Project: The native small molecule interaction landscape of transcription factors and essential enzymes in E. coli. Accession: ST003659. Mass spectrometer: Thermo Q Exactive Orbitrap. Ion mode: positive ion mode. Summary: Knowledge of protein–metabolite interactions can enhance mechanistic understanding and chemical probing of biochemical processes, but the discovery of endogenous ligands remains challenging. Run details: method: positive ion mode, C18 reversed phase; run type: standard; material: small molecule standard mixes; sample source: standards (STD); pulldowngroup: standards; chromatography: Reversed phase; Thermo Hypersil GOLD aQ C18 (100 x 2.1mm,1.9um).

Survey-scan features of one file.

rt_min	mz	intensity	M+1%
0.15	368.891	2.8e5	-
0.15	192.972	2.4e5	14
0.15	150.969	2.2e5	-
0.17	191.972	2.2e6	2
0.17	295.892	7.4e5	-
0.17	281.912	7.4e5	8
0.17	267.896	6.7e5	5
0.17	263.876	6.2e5	-
0.17	178.946	5.9e5	-
0.17	296.899	4.8e5	7
0.17	381.800	4.7e5	11
0.17	281.887	4.7e5	-
0.17	363.790	4.4e5	7
0.17	278.888	3.7e5	13
0.17	173.962	3.6e5	-
0.17	302.905	3.3e5	-
0.17	205.988	3.0e5	-
0.17	309.908	2.9e5	-
0.17	196.933	2.5e5	-
0.17	164.948	2.5e5	-
0.17	253.881	2.3e5	-
0.19	264.873	7.3e6	5
0.19	282.883	5.0e6	5
0.19	224.927	2.5e6	-
0.19	246.862	1.7e6	4
0.19	208.883	9.9e5	-
0.19	262.878	9.3e5	-
0.19	238.943	8.9e5	-
0.19	352.847	8.4e5	8
0.19	280.888	6.3e5	-
0.19	318.792	5.8e5	8
0.19	160.953	5.4e5	-
0.19	178.964	4.9e5	-
0.19	252.922	4.7e5	-
0.19	226.894	4.6e5	-
0.19	218.868	4.5e5	15
0.19	190.873	4.4e5	-
0.19	336.803	4.4e5	9
0.19	334.836	4.3e5	8
0.19	191.000	4.2e5	-
0.19	158.974	4.0e5	-
0.19	236.878	3.9e5	-
0.19	452.772	3.5e5	12
0.19	349.811	3.5e5	13
0.19	180.888	3.2e5	-
0.19	197.891	3.0e5	-
0.19	248.901	2.7e5	-
0.19	324.876	2.6e5	-
0.19	254.889	2.4e5	-
0.19	172.990	2.4e5	-
0.20	272.855	3.5e5	9
0.20	176.985	3.3e5	-
0.20	258.902	2.7e5	-
0.20	206.917	2.3e5	-
0.22	196.957	3.5e5	-
0.44	182.903	1.1e6	-
0.46	319.062	3.1e6	-
0.46	241.031	6.7e5	-
0.46	156.077	4.4e5	-
0.46	329.091	4.3e5	-
0.46	227.114	2.7e5	-
0.46	217.105	2.6e5	-
0.48	253.001	4.0e6	-
0.48	218.114	2.8e6	-
0.48	242.972	9.1e5	-
0.48	240.956	3.2e5	-
0.48	306.920	2.9e5	-
0.48	233.025	2.3e5	-
0.49	189.123	1.7e6	-
0.49	204.087	1.5e6	-
0.49	186.076	7.3e5	-
0.51	265.112	2.4e7	12
0.51	269.124	2.3e7	12
0.51	285.009	2.1e6	-
0.51	354.030	1.1e6	-
0.51	290.947	3.5e5	-
0.51	266.109	2.9e5	-
0.52	256.960	6.2e7	-
0.52	217.014	2.4e7	4
0.52	246.931	7.4e6	3
0.52	153.010	6.2e6	-
0.52	297.963	5.0e6	-
0.52	287.978	4.4e6	7
0.52	273.962	3.2e6	-
0.52	258.961	3.1e6	5
0.52	258.108	2.8e6	12
0.52	269.968	2.8e6	-
0.52	245.009	2.2e6	6
0.52	150.951	1.8e6	-
0.52	283.984	1.8e6	-
0.52	301.957	1.6e6	-
0.52	228.965	1.3e6	-
0.52	213.963	1.2e6	7
0.52	154.008	9.6e5	-
0.52	437.943	8.3e5	-
0.52	245.968	7.8e5	-
0.52	167.487	7.7e5	-
0.52	219.949	7.6e5	18
0.52	273.004	7.4e5	-
0.52	212.934	6.9e5	-
